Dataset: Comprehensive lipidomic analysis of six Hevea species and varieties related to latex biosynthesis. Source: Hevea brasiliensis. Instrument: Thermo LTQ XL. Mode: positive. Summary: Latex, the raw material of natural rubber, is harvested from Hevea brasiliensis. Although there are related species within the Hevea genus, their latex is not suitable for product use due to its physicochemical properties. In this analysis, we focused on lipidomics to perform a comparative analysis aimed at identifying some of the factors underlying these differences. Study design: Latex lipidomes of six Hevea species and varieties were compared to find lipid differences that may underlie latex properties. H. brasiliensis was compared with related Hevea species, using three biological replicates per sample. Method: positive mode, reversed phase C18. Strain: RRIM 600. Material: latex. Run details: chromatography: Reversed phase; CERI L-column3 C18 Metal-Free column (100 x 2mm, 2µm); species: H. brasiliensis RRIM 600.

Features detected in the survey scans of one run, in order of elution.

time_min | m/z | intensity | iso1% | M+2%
7.38 | 223.1 | 3.2e3 | - | -
7.39 | 281.2 | 2.5e3 | - | -
7.43 | 532.4 | 2.0e3 | - | -
7.54 | 790.4 | 3.7e3 | - | -
7.55 | 299.1 | 5.2e3 | - | -
7.59 | 504.1 | 2.8e3 | - | -
7.60 | 583.2 | 4.1e3 | - | -
7.60 | 532.4 | 2.9e3 | - | -
7.64 | 281.1 | 2.7e3 | - | -
7.66 | 299.1 | 4.8e3 | - | -
7.67 | 341.1 | 4.2e3 | - | -
7.68 | 209.0 | 2.3e3 | - | -
7.71 | 221.1 | 3.9e3 | - | -
7.72 | 487.3 | 2.4e3 | - | -
7.73 | 359.0 | 3.6e3 | - | -
7.73 | 415.1 | 2.3e3 | - | -
7.76 | 281.1 | 2.0e3 | - | -
7.86 | 223.1 | 3.0e3 | - | -
7.91 | 341.1 | 3.9e3 | - | -
7.93 | 583.2 | 4.2e3 | - | -
7.94 | 533.4 | 1.7e3 | - | -
7.97 | 487.3 | 2.9e3 | - | -
8.02 | 281.1 | 4.5e3 | - | -
8.03 | 219.2 | 2.6e3 | - | -
8.07 | 504.1 | 2.8e3 | - | -
8.08 | 415.1 | 2.2e3 | - | -
8.09 | 1303.2 | 2.0e3 | - | -
8.10 | 519.2 | 2.2e3 | - | -
8.14 | 595.2 | 5.4e3 | 56 | -
8.18 | 341.1 | 5.0e3 | - | -
8.18 | 225.0 | 2.3e3 | - | -
8.22 | 209.1 | 2.0e3 | - | -
8.24 | 341.1 | 4.5e3 | - | -
8.24 | 281.1 | 2.3e3 | - | -
8.27 | 1129.9 | 5.8e3 | - | -
8.31 | 504.1 | 2.3e3 | - | -
8.33 | 519.2 | 3.1e3 | - | -
8.34 | 519.1 | 3.7e3 | - | -
8.34 | 281.1 | 2.4e3 | - | -
8.39 | 341.1 | 5.1e3 | - | -
8.43 | 790.4 | 4.8e3 | - | -
8.45 | 219.2 | 2.7e3 | - | -
8.46 | 1146.6 | 3.0e3 | - | -
8.47 | 639.2 | 2.1e3 | - | -
8.48 | 504.2 | 2.6e3 | - | -
8.50 | 1163.6 | 2.0e3 | - | -
8.54 | 487.3 | 4.9e3 | - | -
8.60 | 1313.8 | 2.1e3 | - | -
8.61 | 341.1 | 3.9e3 | - | -
8.62 | 223.1 | 3.3e3 | - | -
8.73 | 341.1 | 4.1e3 | - | -
8.73 | 356.1 | 3.4e3 | - | -
8.73 | 401.1 | 2.6e3 | - | -
8.73 | 225.0 | 2.2e3 | - | -
8.75 | 281.1 | 2.8e3 | - | -
8.78 | 219.1 | 2.6e3 | - | -
8.79 | 621.2 | 2.9e3 | - | -
8.80 | 791.4 | 4.5e3 | - | -
8.80 | 528.4 | 3.3e3 | - | -
8.80 | 1146.6 | 3.1e3 | - | -
8.85 | 762.3 | 4.5e3 | - | -
8.86 | 504.1 | 1.7e3 | - | -
8.90 | 371.1 | 2.1e3 | - | -
8.92 | 341.1 | 4.4e3 | - | -
8.92 | 221.1 | 3.9e3 | - | -
8.92 | 209.1 | 2.2e3 | - | -
8.94 | 415.1 | 2.8e3 | - | -
8.96 | 429.1 | 4.8e3 | - | -
8.97 | 416.0 | 2.1e3 | - | -
8.98 | 533.4 | 2.1e3 | - | -
8.98 | 519.2 | 1.9e3 | - | -
8.99 | 341.1 | 4.9e3 | - | -
8.99 | 223.1 | 3.5e3 | - | -
9.01 | 596.2 | 3.5e3 | - | -
9.02 | 745.3 | 4.3e3 | - | -
9.03 | 221.1 | 4.0e3 | - | -
9.03 | 219.2 | 3.2e3 | - | -
9.17 | 649.3 | 6.1e3 | - | -
9.17 | 346.3 | 5.8e3 | - | -
9.17 | 717.3 | 4.7e3 | - | -
9.17 | 258.1 | 4.3e3 | - | -
9.22 | 671.3 | 3.9e3 | - | -
9.22 | 281.1 | 3.3e3 | - | -
9.30 | 791.4 | 3.3e3 | - | -
9.30 | 597.3 | 2.4e3 | - | -
9.33 | 431.2 | 2.5e3 | - | -
9.42 | 1032.5 | 2.9e3 | - | -
9.42 | 640.1 | 2.6e3 | - | -
9.44 | 1011.4 | 4.9e3 | - | -
9.44 | 225.0 | 2.3e3 | - | -
9.45 | 497.2 | 4.1e3 | - | -
9.48 | 1031.5 | 4.4e3 | - | -
9.49 | 341.1 | 4.0e3 | - | -
9.49 | 221.1 | 3.6e3 | - | -
9.52 | 639.2 | 5.2e3 | - | -
9.53 | 551.4 | 3.6e3 | - | -
9.53 | 249.1 | 1.7e3 | - | -
9.55 | 763.3 | 2.2e3 | - | -
9.56 | 533.4 | 4.1e3 | - | -
9.58 | 1129.9 | 5.0e3 | - | -
9.58 | 746.4 | 2.2e3 | - | -
9.61 | 519.2 | 2.7e3 | - | -
9.66 | 621.2 | 3.4e3 | - | -
9.66 | 767.3 | 2.2e3 | - | -
9.69 | 221.1 | 3.3e3 | - | -
9.75 | 359.0 | 4.7e3 | - | -
9.75 | 640.2 | 1.9e3 | - | -
9.77 | 299.1 | 4.7e3 | - | -
9.77 | 331.2 | 3.0e3 | - | -
9.78 | 281.1 | 3.4e3 | - | -
9.78 | 219.2 | 3.1e3 | - | -
9.78 | 203.1 | 2.1e3 | - | -
9.79 | 431.2 | 3.3e3 | - | -
9.81 | 341.1 | 5.0e3 | - | -
9.81 | 283.3 | 2.6e3 | - | -
9.88 | 533.4 | 2.9e3 | - | -
9.94 | 746.4 | 2.3e3 | - | -
9.94 | 227.0 | 1.4e3 | - | -
10.00 | 311.3 | 4.6e3 | - | -
10.00 | 249.1 | 1.8e3 | - | -
10.03 | 359.0 | 3.9e3 | - | -
10.05 | 1129.9 | 5.7e3 | - | -
10.05 | 594.6 | 4.0e3 | - | -
10.05 | 1015.4 | 3.7e3 | 71 | -
10.05 | 498.2 | 2.1e3 | - | -
10.10 | 993.4 | 4.7e3 | 67 | -
10.10 | 331.2 | 3.5e3 | - | -
10.11 | 431.2 | 2.5e3 | - | -
10.12 | 401.1 | 2.7e3 | - | -
10.12 | 519.2 | 2.4e3 | - | -
10.14 | 223.1 | 4.5e3 | - | -
10.14 | 219.1 | 2.6e3 | - | -
10.15 | 497.2 | 4.8e3 | - | -
10.16 | 1297.6 | 4.3e3 | - | -
10.18 | 532.4 | 5.4e3 | - | -
10.19 | 219.2 | 2.1e3 | - | -
10.23 | 1296.6 | 4.3e3 | - | -
10.33 | 595.2 | 5.4e3 | - | -
10.33 | 411.2 | 3.8e3 | - | -
10.40 | 209.1 | 2.5e3 | - | -
10.45 | 519.2 | 2.5e3 | - | -
10.46 | 415.1 | 4.7e3 | - | -
10.47 | 223.1 | 5.4e3 | - | -
10.47 | 583.1 | 2.3e3 | - | -
10.51 | 281.1 | 2.8e3 | - | -
10.51 | 504.1 | 2.6e3 | - | -
10.53 | 299.1 | 6.1e3 | - | -
10.53 | 595.2 | 6.0e3 | - | -
10.53 | 359.0 | 3.5e3 | - | -
10.58 | 341.1 | 5.3e3 | - | -
10.58 | 371.1 | 2.9e3 | - | -
10.61 | 339.3 | 6.2e3 | - | -
10.61 | 481.3 | 6.1e3 | - | -
10.61 | 697.2 | 3.1e3 | - | -
10.61 | 225.0 | 2.2e3 | - | -
10.68 | 487.3 | 4.2e3 | - | -
10.69 | 790.4 | 5.1e3 | - | -
10.69 | 745.3 | 3.9e3 | - | -
10.69 | 221.1 | 2.9e3 | - | -
10.71 | 503.1 | 5.8e3 | - | -
10.71 | 359.0 | 4.5e3 | - | -
10.72 | 331.2 | 2.8e3 | - | -
10.73 | 341.1 | 5.5e3 | - | -
10.73 | 401.1 | 2.8e3 | - | -
10.75 | 209.0 | 2.1e3 | - | -
10.77 | 1286.6 | 4.9e3 | 80 | -
10.77 | 519.2 | 2.3e3 | - | -
10.77 | 357.0 | 1.8e3 | - | -
10.79 | 219.2 | 3.1e3 | - | -
10.80 | 281.1 | 3.5e3 | - | -
10.83 | 503.1 | 5.0e3 | - | -
10.90 | 497.2 | 3.5e3 | - | -
10.94 | 256.3 | 2.8e3 | - | -
10.94 | 519.2 | 2.2e3 | - | -
10.97 | 223.1 | 5.4e3 | - | -
10.98 | 359.0 | 4.5e3 | - | -
10.98 | 281.1 | 3.0e3 | - | -
11.03 | 401.1 | 3.1e3 | - | -
11.04 | 702.5 | 5.7e3 | - | -
11.05 | 574.6 | 4.0e3 | - | -
11.08 | 349.2 | 2.7e3 | - | -
11.10 | 415.1 | 2.5e3 | - | -
11.11 | 716.2 | 2.7e3 | - | -
11.14 | 371.1 | 5.4e3 | - | -
11.18 | 429.1 | 6.0e3 | - | -
11.18 | 1038.5 | 3.1e3 | - | -
11.21 | 621.2 | 3.3e3 | - | -
11.22 | 283.2 | 2.0e3 | - | -
11.23 | 209.1 | 2.1e3 | - | -
11.24 | 453.3 | 5.0e3 | - | -
11.28 | 519.2 | 3.2e3 | - | -
11.28 | 401.1 | 2.4e3 | - | -
11.32 | 745.3 | 3.4e3 | - | -
11.32 | 1146.6 | 3.0e3 | - | -
11.34 | 579.2 | 2.5e3 | - | -
11.34 | 519.2 | 2.5e3 | - | -
11.34 | 203.1 | 1.7e3 | - | -
11.35 | 596.2 | 2.9e3 | - | -
11.36 | 225.0 | 2.7e3 | - | -
11.37 | 532.4 | 3.7e3 | - | -
11.37 | 249.1 | 3.4e3 | - | -
11.37 | 574.5 | 3.0e3 | - | -
11.38 | 791.3 | 2.0e3 | - | -
11.40 | 349.2 | 3.3e3 | - | -
11.42 | 209.1 | 2.5e3 | - | -
11.44 | 497.2 | 4.6e3 | - | -
11.45 | 519.2 | 2.2e3 | - | -
11.47 | 223.1 | 6.1e3 | - | -
11.50 | 415.1 | 5.6e3 | - | -
11.50 | 523.3 | 4.8e3 | - | -
11.50 | 265.3 | 2.7e3 | - | -
11.53 | 219.2 | 3.4e3 | - | -
11.57 | 445.1 | 2.8e3 | - | -
11.58 | 595.2 | 5.1e3 | - | -
11.58 | 203.1 | 2.4e3 | - | -
11.60 | 282.3 | 4.5e3 | - | -
11.62 | 283.3 | 2.4e3 | - | -
11.63 | 639.2 | 3.6e3 | - | -
11.63 | 281.1 | 3.6e3 | - | -
11.64 | 219.2 | 2.5e3 | - | -
11.64 | 504.1 | 2.4e3 | - | -
11.65 | 519.2 | 2.8e3 | - | -
11.66 | 221.1 | 2.7e3 | - | -
11.67 | 209.1 | 2.7e3 | - | -
11.72 | 225.1 | 2.0e3 | - | -
11.78 | 368.4 | 4.9e3 | - | -
11.78 | 281.1 | 3.1e3 | - | -
11.79 | 497.2 | 5.8e3 | - | -
11.79 | 331.2 | 4.1e3 | - | -
11.80 | 219.2 | 2.9e3 | - | -
11.87 | 297.1 | 3.1e3 | - | -
11.87 | 283.3 | 2.8e3 | - | -
11.91 | 745.3 | 4.3e3 | - | -
11.91 | 221.1 | 3.8e3 | - | -
11.91 | 487.3 | 3.2e3 | - | -
11.96 | 471.4 | 1.7e3 | - | -
11.98 | 309.3 | 5.0e3 | - | -
11.98 | 349.2 | 2.7e3 | - | -
12.01 | 338.3 | 1.7e3 | - | -
12.02 | 762.3 | 3.3e3 | - | -
12.04 | 341.1 | 5.7e3 | - | -
12.04 | 687.2 | 3.9e3 | - | -
12.04 | 555.6 | 1.9e3 | - | -
12.05 | 595.2 | 5.2e3 | - | -
12.05 | 767.3 | 2.7e3 | - | -
12.06 | 219.2 | 2.9e3 | - | -
12.09 | 223.1 | 5.9e3 | - | -
12.09 | 519.2 | 2.8e3 | - | -
12.10 | 359.0 | 5.0e3 | - | -
12.11 | 356.1 | 2.3e3 | - | -
12.11 | 621.2 | 1.9e3 | - | -
12.12 | 554.6 | 4.1e3 | - | -
12.12 | 487.3 | 3.0e3 | - | -
12.12 | 506.5 | 2.0e3 | - | -
12.14 | 219.2 | 3.2e3 | - | -
12.14 | 519.1 | 3.0e3 | - | -
12.23 | 415.1 | 3.3e3 | - | -
12.24 | 341.1 | 5.8e3 | - | -
12.30 | 299.1 | 6.0e3 | - | -
12.30 | 754.4 | 3.4e3 | - | -
12.30 | 203.1 | 2.0e3 | - | -
12.30 | 349.2 | 2.0e3 | - | -
12.32 | 1146.6 | 2.4e3 | - | -
12.34 | 597.3 | 2.2e3 | - | -
12.35 | 297.1 | 3.3e3 | - | -
12.35 | 790.4 | 3.2e3 | - | -
12.35 | 731.5 | 2.7e3 | - | -
12.35 | 209.1 | 2.5e3 | - | -
12.37 | 368.4 | 3.0e3 | - | -
12.39 | 595.2 | 5.5e3 | - | -
12.39 | 1259.6 | 5.0e3 | - | -
12.39 | 532.4 | 4.4e3 | - | -
12.39 | 580.6 | 3.3e3 | - | -
12.41 | 225.0 | 3.1e3 | - | -
12.41 | 791.2 | 2.9e3 | - | -
12.42 | 341.1 | 6.0e3 | - | -
12.42 | 579.2 | 2.1e3 | - | -
12.44 | 485.4 | 3.8e3 | - | -
12.44 | 209.1 | 2.5e3 | - | -
12.56 | 1146.6 | 3.0e3 | - | -
12.59 | 745.3 | 2.9e3 | - | -
12.60 | 1135.0 | 5.3e3 | - | -
12.60 | 219.2 | 3.6e3 | - | -
12.63 | 519.2 | 3.1e3 | - | -
12.67 | 341.1 | 5.2e3 | - | -
12.67 | 309.3 | 2.3e3 | - | -
12.71 | 299.1 | 5.6e3 | - | -
12.71 | 445.1 | 3.7e3 | - | -
12.71 | 487.3 | 3.2e3 | - | -
12.72 | 762.3 | 3.0e3 | - | -
12.72 | 349.2 | 2.7e3 | - | -
12.77 | 221.1 | 3.1e3 | - | -
12.80 | 534.6 | 3.9e3 | - | -
12.80 | 790.4 | 3.3e3 | 80 | -
12.86 | 281.1 | 4.5e3 | - | -
12.90 | 413.2 | 2.1e3 | - | -
12.91 | 406.2 | 2.8e3 | - | -
13.01 | 297.1 | 3.4e3 | - | -
13.04 | 737.2 | 4.2e3 | - | -
13.07 | 582.6 | 2.8e3 | - | -
13.07 | 489.3 | 2.7e3 | - | -
13.11 | 865.2 | 6.0e3 | 53 | -
13.11 | 219.2 | 3.1e3 | - | -
13.15 | 560.6 | 4.5e3 | - | -
13.15 | 519.2 | 2.6e3 | - | -
13.15 | 227.1 | 2.1e3 | - | -
13.17 | 401.1 | 4.0e3 | - | -
13.17 | 582.6 | 2.2e3 | - | -
13.24 | 356.1 | 3.0e3 | - | -
13.24 | 688.4 | 2.5e3 | - | -
13.24 | 331.2 | 2.2e3 | - | -
13.25 | 483.4 | 2.8e3 | - | -
13.26 | 762.3 | 4.4e3 | - | -
13.26 | 297.1 | 4.1e3 | - | -
13.29 | 716.5 | 5.0e3 | - | -
13.29 | 1146.6 | 3.0e3 | - | -
13.29 | 717.2 | 2.3e3 | - | -
13.35 | 639.2 | 2.6e3 | - | -
13.39 | 349.2 | 2.2e3 | - | -
13.42 | 209.1 | 5.7e3 | - | -
13.42 | 414.3 | 4.2e3 | - | -
13.49 | 751.6 | 6.0e3 | 39 | -
13.50 | 223.1 | 5.4e3 | - | -
13.50 | 487.3 | 2.0e3 | - | -
13.54 | 341.1 | 6.1e3 | - | -
13.54 | 249.1 | 2.1e3 | - | -
13.57 | 687.2 | 3.9e3 | - | -
13.57 | 823.6 | 3.6e3 | - | -
13.57 | 767.3 | 2.9e3 | - | -
13.63 | 519.2 | 3.5e3 | - | -
13.66 | 341.1 | 5.6e3 | - | -
13.66 | 393.3 | 2.6e3 | - | -
13.69 | 844.7 | 3.9e3 | - | -
13.69 | 792.2 | 2.2e3 | - | -
13.73 | 971.6 | 2.6e3 | - | -
13.73 | 955.6 | 2.5e3 | - | -
13.73 | 1163.6 | 2.5e3 | - | -
13.75 | 331.2 | 2.6e3 | - | -
13.75 | 596.2 | 1.8e3 | - | -
13.76 | 950.6 | 5.8e3 | 79 | -
13.76 | 341.1 | 5.7e3 | - | -
13.79 | 297.1 | 3.5e3 | - | -
13.80 | 677.5 | 2.8e3 | - | -
13.82 | 341.1 | 5.5e3 | - | -
13.82 | 445.1 | 3.9e3 | - | -
13.85 | 313.3 | 2.6e3 | - | -
13.88 | 562.6 | 2.4e3 | - | -
13.91 | 1303.2 | 2.2e3 | - | -
13.94 | 639.2 | 2.6e3 | - | -
13.94 | 372.1 | 1.9e3 | - | -
13.95 | 902.7 | 2.8e3 | - | -
13.98 | 1048.8 | 2.5e3 | - | -
13.98 | 519.2 | 2.4e3 | - | -
14.00 | 359.0 | 3.9e3 | - | -
14.00 | 231.1 | 2.1e3 | - | -
14.01 | 519.2 | 2.6e3 | - | -
14.02 | 1003.7 | 2.1e3 | - | -
14.04 | 209.1 | 4.6e3 | - | -
14.04 | 1106.7 | 3.7e3 | - | -
14.05 | 219.2 | 3.5e3 | - | -
14.05 | 231.2 | 2.9e3 | - | -
14.06 | 1002.7 | 3.5e3 | - | -
14.06 | 745.3 | 3.2e3 | - | -
14.12 | 1202.8 | 3.0e3 | - | -
14.12 | 466.5 | 2.3e3 | - | -
14.15 | 281.1 | 4.2e3 | - | -
14.15 | 413.3 | 3.3e3 | - | -
14.23 | 299.1 | 4.8e3 | - | -
14.26 | 312.3 | 2.8e3 | - | -
14.29 | 1146.6 | 3.2e3 | - | -
14.29 | 321.3 | 2.6e3 | - | -
14.29 | 792.2 | 2.3e3 | - | -
14.39 | 519.2 | 3.5e3 | - | -
14.39 | 1216.8 | 2.4e3 | - | -
14.46 | 397.4 | 4.6e3 | - | -
14.46 | 231.1 | 2.3e3 | - | -
14.51 | 281.1 | 3.9e3 | - | -
14.51 | 883.2 | 2.5e3 | - | -
14.55 | 327.2 | 5.6e3 | - | -
14.55 | 203.2 | 2.1e3 | - | -
14.56 | 313.3 | 3.2e3 | - | -
14.56 | 807.2 | 2.8e3 | - | -
14.57 | 687.2 | 3.5e3 | - | -
14.57 | 1016.7 | 3.1e3 | - | -
14.61 | 225.0 | 2.8e3 | - | -
14.61 | 203.1 | 2.6e3 | - | -
14.63 | 596.2 | 2.0e3 | - | -
14.63 | 357.0 | 1.9e3 | - | -
14.67 | 503.1 | 5.7e3 | - | -
14.67 | 532.4 | 4.4e3 | - | -
14.67 | 441.3 | 2.8e3 | - | -
14.69 | 1129.9 | 5.8e3 | - | -
14.73 | 281.0 | 4.0e3 | - | -
14.73 | 203.2 | 3.1e3 | - | -
14.73 | 554.5 | 2.8e3 | - | -
14.86 | 231.2 | 3.4e3 | - | -
15.00 | 790.4 | 4.1e3 | - | -
15.00 | 219.2 | 3.9e3 | - | -
15.00 | 297.1 | 3.5e3 | - | -
15.00 | 767.3 | 3.0e3 | - | -
